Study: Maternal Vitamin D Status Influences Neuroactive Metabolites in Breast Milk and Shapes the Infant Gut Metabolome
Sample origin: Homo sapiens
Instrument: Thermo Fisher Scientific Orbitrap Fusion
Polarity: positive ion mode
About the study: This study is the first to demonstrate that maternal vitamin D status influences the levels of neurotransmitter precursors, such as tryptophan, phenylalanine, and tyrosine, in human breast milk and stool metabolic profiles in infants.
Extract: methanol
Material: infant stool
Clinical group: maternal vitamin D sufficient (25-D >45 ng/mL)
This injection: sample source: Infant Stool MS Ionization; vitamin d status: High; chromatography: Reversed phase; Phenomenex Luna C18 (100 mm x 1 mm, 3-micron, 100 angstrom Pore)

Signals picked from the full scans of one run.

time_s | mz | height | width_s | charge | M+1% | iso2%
1223 | 167.9986 | 1.9e4 | 273 | - | - | -
1223 | 195.1016 | 1.5e4 | 17 | - | - | -
1224 | 245.2304 | 2.3e4 | 10 | - | - | -
1226 | 210.1853 | 4.8e4 | 10 | 1 | 17 | -
1227 | 340.3937 | 9.4e4 | 11 | 1 | 26 | -
1228 | 129.0546 | 9.9e4 | 13 | - | - | -
1228 | 579.3884 | 1.9e4 | 12 | 1 | 39 | -
1229 | 597.3988 | 5.7e4 | 10 | 1 | 37 | 10
1229 | 561.3778 | 1.5e4 | 11 | - | - | -
1231 | 402.3446 | 3.0e4 | 10 | - | - | -
1232 | 371.3380 | 2.1e4 | 4 | - | - | -
1233 | 371.3294 | 5.1e4 | 18 | - | - | -
1233 | 415.2114 | 1.9e4 | 16 | - | - | -
1233 | 401.3412 | 9.7e4 | 10 | - | - | -
1233 | 383.3306 | 8.9e4 | 12 | 1 | 28 | -
1233 | 419.3518 | 2.1e4 | 11 | - | - | -
1234 | 300.2017 | 1.8e4 | 227 | - | - | -
1234 | 374.2769 | 1.8e4 | 22 | - | - | -
1238 | 373.2735 | 6.3e4 | 26 | - | - | -
1240 | 382.2949 | 6.7e4 | 10 | 1 | 26 | -
1240 | 456.4043 | 3.9e4 | 9 | 1 | 36 | -
1240 | 317.2111 | 2.0e4 | 11 | - | - | -
1240 | 475.1927 | 1.8e4 | 12 | - | - | -
1241 | 343.2267 | 2.2e4 | 16 | - | - | -
1241 | 170.0964 | 8.6e4 | 13 | - | - | -
1242 | 371.3007 | 6.1e4 | 4 | - | - | -
1242 | 192.1383 | 1.5e4 | 13 | - | - | -
1244 | 129.0546 | 9.9e4 | 6 | - | - | -
1244 | 344.2280 | 2.2e4 | 323 | - | - | -
1244 | 482.3236 | 1.6e4 | 11 | - | - | -
1245 | 299.2580 | 1.7e4 | 12 | - | - | -
1245 | 174.9567 | 2.6e4 | 158 | - | - | -
1245 | 227.2006 | 1.9e4 | 24 | - | - | -
1246 | 371.3006 | 5.4e4 | 1 | - | - | -
1246 | 429.3724 | 3.7e4 | 20 | - | - | -
1247 | 301.2161 | 2.6e4 | 57 | 1 | 31 | -
1248 | 319.2267 | 3.5e4 | 11 | 1 | 25 | -
1248 | 293.2111 | 2.5e4 | 15 | - | - | -
1248 | 413.3047 | 2.5e4 | 9 | 1 | 28 | -
1248 | 641.4246 | 1.8e4 | 9 | - | - | -
1248 | 371.3007 | 6.2e4 | 7 | - | - | -
1249 | 129.0546 | 9.7e4 | 4 | - | - | -
1249 | 371.3352 | 2.9e4 | 3 | - | - | -
1251 | 224.1182 | 1.9e4 | 22 | - | - | -
1252 | 211.1693 | 1.9e4 | 15 | - | - | -
1254 | 218.1652 | 1.8e4 | 10 | - | - | -
1255 | 190.1338 | 1.8e4 | 7 | - | - | -
1255 | 561.3777 | 1.6e4 | 11 | - | - | -
1256 | 371.3007 | 6.3e4 | 12 | - | - | -
1256 | 417.3361 | 2.7e4 | 10 | 1 | 26 | -
1256 | 546.4876 | 2.2e4 | 11 | 1 | 57 | -
1257 | 490.4250 | 5.7e4 | 11 | 1 | 38 | -
1257 | 190.1339 | 1.8e4 | 13 | - | - | -
1257 | 394.2772 | 3.8e4 | 11 | - | - | -
1257 | 303.2529 | 1.9e4 | 10 | - | - | -
1257 | 165.0910 | 1.6e4 | 26 | - | - | -
1258 | 129.0546 | 1.1e5 | 6 | - | - | -
1258 | 597.3987 | 2.8e4 | 13 | - | - | -
1259 | 229.0859 | 1.2e5 | 11 | 1 | 16 | -
1259 | 195.9935 | 2.9e4 | 326 | - | - | -
1259 | 447.2948 | 1.7e4 | 9 | - | - | -
1259 | 189.1274 | 2.0e4 | 28 | - | - | -
1260 | 354.2850 | 2.7e4 | 9 | - | - | -
1262 | 201.1274 | 1.8e4 | 36 | - | - | -
1264 | 129.0546 | 9.4e4 | 5 | - | - | -
1266 | 358.2801 | 1.9e4 | 6 | - | - | -
1267 | 382.2949 | 7.2e4 | 11 | 1 | 30 | -
1268 | 197.1536 | 3.1e4 | 14 | - | - | -
1268 | 165.9829 | 3.1e4 | 243 | - | - | -
1269 | 371.3007 | 6.7e4 | 14 | 1 | 24 | -
1269 | 253.1798 | 5.0e4 | 12 | 1 | 16 | -
1269 | 297.0824 | 2.0e4 | 27 | - | - | -
1269 | 408.3106 | 2.5e4 | 9 | - | - | -
1270 | 129.0546 | 9.7e4 | 3 | - | - | -
1270 | 371.3287 | 5.8e4 | 30 | - | - | -
1271 | 581.3675 | 3.7e4 | 9 | 1 | 38 | -
1273 | 400.4146 | 6.1e4 | 10 | 1 | 29 | -
1273 | 112.0180 | 1.1e5 | 314 | - | - | -
1273 | 281.2475 | 3.1e4 | 12 | 1 | 21 | -
1274 | 129.0546 | 1.0e5 | 7 | - | - | -
1275 | 299.2580 | 6.1e4 | 10 | 1 | 21 | -
1276 | 317.2686 | 1.5e4 | 10 | - | - | -
1277 | 400.2803 | 8.2e4 | 10 | - | - | -
1277 | 392.2542 | 4.0e4 | 10 | - | - | -
1277 | 295.2267 | 2.1e4 | 14 | - | - | -
1278 | 129.0546 | 1.0e5 | 3 | - | - | -
1278 | 293.2110 | 4.9e4 | 22 | 1 | 22 | -
1279 | 311.2216 | 2.6e4 | 12 | 1 | 32 | -
1279 | 401.2837 | 2.0e4 | 10 | - | - | -
1280 | 437.3119 | 2.2e4 | 9 | - | - | -
1280 | 313.0970 | 2.0e4 | 9 | - | - | -
1281 | 129.0546 | 9.9e4 | 3 | - | - | -
1282 | 458.3989 | 5.4e4 | 10 | 1 | 38 | -
1282 | 369.3516 | 4.5e4 | 10 | 1 | 28 | 26
1285 | 219.1955 | 6.6e4 | 10 | 1 | 16 | -
1285 | 607.3831 | 4.3e4 | 10 | - | - | -
1285 | 642.4200 | 1.6e4 | 10 | - | - | -
1285 | 321.2423 | 1.6e4 | 11 | - | - | -
1288 | 608.3861 | 1.9e4 | 10 | - | - | -
1289 | 303.2529 | 1.9e4 | 12 | - | - | -
